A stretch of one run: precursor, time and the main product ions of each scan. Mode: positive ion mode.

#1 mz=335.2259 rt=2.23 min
msms <- data.frame(mz = c(121.030, 149.025, 241.054, 317.263),
  intensity = c(0.145, 0.271, 0.064, 1.000))

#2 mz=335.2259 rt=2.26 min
msms <- data.frame(mz = c(113.101, 148.917, 195.156, 204.990, 223.066, 261.191, 277.119, 281.250, 290.215, 291.143, 303.213, 313.183, 317.247, 318.180),
  intensity = c(0.182, 0.683, 0.183, 1.000, 0.625, 0.099, 0.052, 0.057, 0.109, 0.069, 0.079, 0.046, 0.975, 0.081))

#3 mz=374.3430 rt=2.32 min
msms <- data.frame(mz = c(201.132, 242.157, 263.047, 311.144, 329.115, 330.079, 336.292, 337.208, 342.256, 343.157, 346.211, 356.300, 357.138, 358.127),
  intensity = c(0.058, 0.061, 0.054, 0.693, 1.000, 0.152, 0.141, 0.075, 0.115, 0.078, 0.079, 0.276, 0.506, 0.520))

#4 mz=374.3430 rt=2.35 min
msms <- data.frame(mz = c(156.985, 201.249, 255.279, 293.339, 311.339, 329.176, 329.988, 336.263, 342.114, 343.186, 356.272, 357.323, 358.097, 359.219),
  intensity = c(0.073, 0.109, 0.144, 0.082, 0.469, 1.000, 0.062, 0.074, 0.067, 0.068, 0.247, 0.167, 0.461, 0.064))

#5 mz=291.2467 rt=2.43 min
msms <- data.frame(mz = c(89.044, 151.133, 179.166, 199.166, 207.152, 221.112, 233.217, 235.204, 245.281, 249.295, 263.254, 273.175, 274.224, 282.761),
  intensity = c(0.089, 0.388, 0.063, 0.074, 0.083, 0.520, 0.065, 0.233, 0.219, 0.086, 0.281, 1.000, 0.805, 0.066))

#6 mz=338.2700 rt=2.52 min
msms <- data.frame(mz = c(191.172, 256.853, 265.190, 268.305, 275.191, 292.244, 293.198, 303.278, 306.357, 311.245, 320.237, 321.164, 321.909, 328.929),
  intensity = c(0.057, 0.087, 0.057, 0.052, 0.109, 0.161, 0.156, 0.078, 0.118, 0.059, 0.510, 1.000, 0.075, 0.262))

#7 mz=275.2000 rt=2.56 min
msms <- data.frame(mz = c(177.153, 215.150, 233.271, 239.201, 247.295, 257.194, 258.115),
  intensity = c(0.077, 0.055, 0.042, 0.097, 0.114, 1.000, 0.124))

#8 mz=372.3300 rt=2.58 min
msms <- data.frame(mz = c(129.040, 146.887, 260.186, 283.245, 309.086, 313.343, 327.151, 336.239, 337.265, 340.288, 354.336, 355.155, 356.022, 357.073),
  intensity = c(0.081, 0.071, 0.203, 0.057, 0.362, 0.056, 0.642, 0.169, 0.076, 0.061, 0.369, 0.312, 1.000, 0.129))

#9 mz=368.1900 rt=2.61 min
msms <- data.frame(mz = c(142.051, 198.114, 290.178, 350.199),
  intensity = c(0.052, 1.000, 0.234, 0.555))

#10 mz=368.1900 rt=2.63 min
msms <- data.frame(mz = c(198.051, 290.264, 305.227, 309.100, 310.167, 327.152, 332.388, 336.236, 350.171, 351.204),
  intensity = c(0.294, 0.141, 0.056, 0.049, 0.080, 0.097, 0.056, 0.042, 1.000, 0.172))

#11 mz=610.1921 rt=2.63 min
msms <- data.frame(mz = c(149.046, 167.057, 221.087, 239.097, 261.321, 281.054, 285.013, 299.065, 344.980, 355.074, 400.989, 415.035, 418.998, 461.496),
  intensity = c(0.461, 0.235, 0.527, 0.366, 0.043, 0.175, 1.000, 0.558, 0.153, 0.952, 0.247, 0.072, 0.237, 0.044))

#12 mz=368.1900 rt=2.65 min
msms <- data.frame(mz = c(198.011, 290.201, 309.063, 310.003, 323.178, 327.197, 336.194, 340.197, 350.151, 351.149),
  intensity = c(0.332, 0.207, 0.065, 0.119, 0.086, 0.066, 0.058, 0.048, 1.000, 0.181))

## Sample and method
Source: Mus musculus
Instrument: LTQ Orbitrap Velos
Preparation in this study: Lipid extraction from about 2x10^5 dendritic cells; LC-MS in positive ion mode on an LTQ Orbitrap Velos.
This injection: treatment: mock inoculum; method: lipidomics, positive mode, LTQ Orbitrap Velos; material: dendritic cells; time: 24 h
Study: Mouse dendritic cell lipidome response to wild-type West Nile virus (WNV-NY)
